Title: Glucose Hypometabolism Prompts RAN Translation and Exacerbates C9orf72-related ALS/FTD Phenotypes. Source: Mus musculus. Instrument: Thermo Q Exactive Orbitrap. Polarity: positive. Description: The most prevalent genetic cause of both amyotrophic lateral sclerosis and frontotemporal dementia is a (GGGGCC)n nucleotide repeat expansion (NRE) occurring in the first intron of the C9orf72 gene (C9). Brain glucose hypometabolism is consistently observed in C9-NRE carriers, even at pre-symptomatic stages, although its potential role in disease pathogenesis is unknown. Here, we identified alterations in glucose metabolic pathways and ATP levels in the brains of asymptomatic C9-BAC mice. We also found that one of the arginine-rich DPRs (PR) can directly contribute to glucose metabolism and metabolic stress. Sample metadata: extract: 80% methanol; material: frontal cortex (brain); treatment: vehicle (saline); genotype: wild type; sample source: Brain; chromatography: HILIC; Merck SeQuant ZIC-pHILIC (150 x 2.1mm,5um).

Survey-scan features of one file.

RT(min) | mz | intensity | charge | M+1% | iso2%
11.86 | 164.143 | 5.3e4 | - | - | -
11.86 | 370.049 | 4.1e4 | - | - | -
11.86 | 176.961 | 4.1e4 | - | - | -
11.88 | 106.049 | 5.1e5 | - | - | -
11.88 | 175.071 | 4.0e5 | 1 | 9 | -
11.88 | 157.060 | 2.9e5 | - | - | -
11.88 | 187.071 | 2.7e5 | - | - | -
11.88 | 230.041 | 2.6e5 | - | - | -
11.88 | 285.120 | 2.2e5 | - | - | -
11.88 | 262.138 | 1.9e5 | - | - | -
11.88 | 250.091 | 1.9e5 | - | - | -
11.88 | 217.081 | 1.7e5 | - | - | -
11.88 | 276.154 | 1.3e5 | - | - | -
11.88 | 182.063 | 9.7e4 | - | - | -
11.88 | 209.058 | 6.8e4 | - | - | -
11.88 | 272.979 | 6.8e4 | - | - | -
11.88 | 139.050 | 6.2e4 | - | - | -
11.88 | 339.068 | 6.0e4 | - | - | -
11.88 | 150.058 | 5.3e4 | - | - | -
11.88 | 157.097 | 5.0e4 | - | - | -
11.88 | 244.081 | 4.0e4 | - | - | -
11.88 | 375.060 | 3.6e4 | - | - | -
11.88 | 315.057 | 3.4e4 | - | - | -
11.90 | 120.065 | 5.9e5 | - | - | -
11.90 | 317.073 | 3.7e5 | 1 | 8 | -
11.90 | 199.034 | 1.7e5 | - | - | -
11.90 | 177.052 | 1.4e5 | - | - | -
11.90 | 466.060 | 1.3e5 | - | - | -
11.90 | 273.118 | 5.9e4 | - | - | -
11.90 | 228.097 | 5.7e4 | - | - | -
11.90 | 564.096 | 5.6e4 | - | - | -
11.90 | 185.114 | 5.1e4 | - | - | -
11.90 | 291.063 | 4.1e4 | - | - | -
11.90 | 98.060 | 3.9e4 | - | - | -
11.92 | 276.013 | 1.6e5 | - | - | -
11.92 | 257.088 | 1.4e5 | - | - | -
11.92 | 304.160 | 1.3e5 | - | - | -
11.92 | 254.031 | 1.2e5 | - | - | -
11.92 | 297.980 | 1.1e5 | - | - | -
11.92 | 135.041 | 7.5e4 | - | - | -
11.92 | 389.130 | 6.9e4 | - | - | -
11.92 | 260.033 | 6.9e4 | - | - | -
11.92 | 309.164 | 6.5e4 | - | - | -
11.92 | 156.026 | 5.2e4 | - | - | -
11.92 | 153.065 | 5.1e4 | - | - | -
11.92 | 235.080 | 4.9e4 | - | - | -
11.92 | 296.063 | 4.5e4 | - | - | -
11.92 | 193.133 | 3.5e4 | - | - | -
11.94 | 500.089 | 2.0e5 | - | - | -
11.94 | 140.106 | 1.4e5 | - | - | -
11.94 | 193.081 | 1.3e5 | - | - | -
11.94 | 290.133 | 1.2e5 | - | - | -
11.94 | 484.275 | 1.2e5 | - | - | -
11.94 | 210.075 | 8.7e4 | - | - | -
11.94 | 239.030 | 8.1e4 | - | - | -
11.94 | 120.080 | 7.0e4 | - | - | -
11.94 | 395.066 | 6.7e4 | - | - | -
11.94 | 296.097 | 6.0e4 | - | - | -
11.94 | 122.081 | 4.3e4 | - | - | -
11.94 | 177.086 | 4.2e4 | - | - | -
11.94 | 256.164 | 4.2e4 | - | - | -
11.94 | 392.286 | 4.0e4 | - | - | -
11.94 | 389.048 | 3.6e4 | - | - | -
11.94 | 203.031 | 3.2e4 | - | - | -
11.94 | 311.097 | 2.8e4 | - | - | -
11.96 | 212.042 | 2.5e5 | - | - | -
11.96 | 569.053 | 1.8e5 | - | - | -
11.96 | 122.027 | 1.6e5 | - | - | -
11.96 | 257.041 | 1.1e5 | - | - | -
11.96 | 159.112 | 1.1e5 | - | - | -
11.96 | 106.045 | 7.8e4 | - | - | -
11.96 | 134.040 | 7.0e4 | - | - | -
11.96 | 79.989 | 6.6e4 | - | - | -
11.96 | 154.086 | 5.8e4 | - | - | -
11.96 | 145.097 | 5.4e4 | - | - | -
11.96 | 241.985 | 5.3e4 | - | - | -
11.96 | 117.065 | 4.8e4 | - | - | -
11.96 | 235.992 | 4.1e4 | - | - | -
11.96 | 296.054 | 4.1e4 | - | - | -
11.96 | 346.159 | 4.0e4 | - | - | -
11.96 | 147.070 | 4.0e4 | - | - | -
11.96 | 522.071 | 3.0e4 | - | - | -
11.98 | 342.068 | 2.4e5 | - | - | -
11.98 | 220.018 | 1.2e5 | - | - | -
11.98 | 347.023 | 1.0e5 | - | - | -
11.98 | 506.012 | 6.4e4 | - | - | -
11.98 | 278.097 | 5.1e4 | - | - | -
11.98 | 124.112 | 5.0e4 | - | - | -
11.98 | 383.216 | 5.0e4 | - | - | -
11.98 | 120.055 | 3.9e4 | - | - | -
11.98 | 752.068 | 3.7e4 | - | - | -
11.98 | 591.035 | 2.9e4 | - | - | -
12.00 | 450.017 | 3.4e5 | - | - | -
12.00 | 239.138 | 1.4e5 | - | - | -
12.00 | 248.086 | 1.3e5 | - | - | -
12.00 | 855.062 | 6.7e4 | - | - | -
12.00 | 182.080 | 5.6e4 | - | - | -
12.00 | 706.223 | 5.5e4 | - | - | -
12.00 | 228.122 | 4.9e4 | - | - | -
12.00 | 213.123 | 4.3e4 | - | - | -
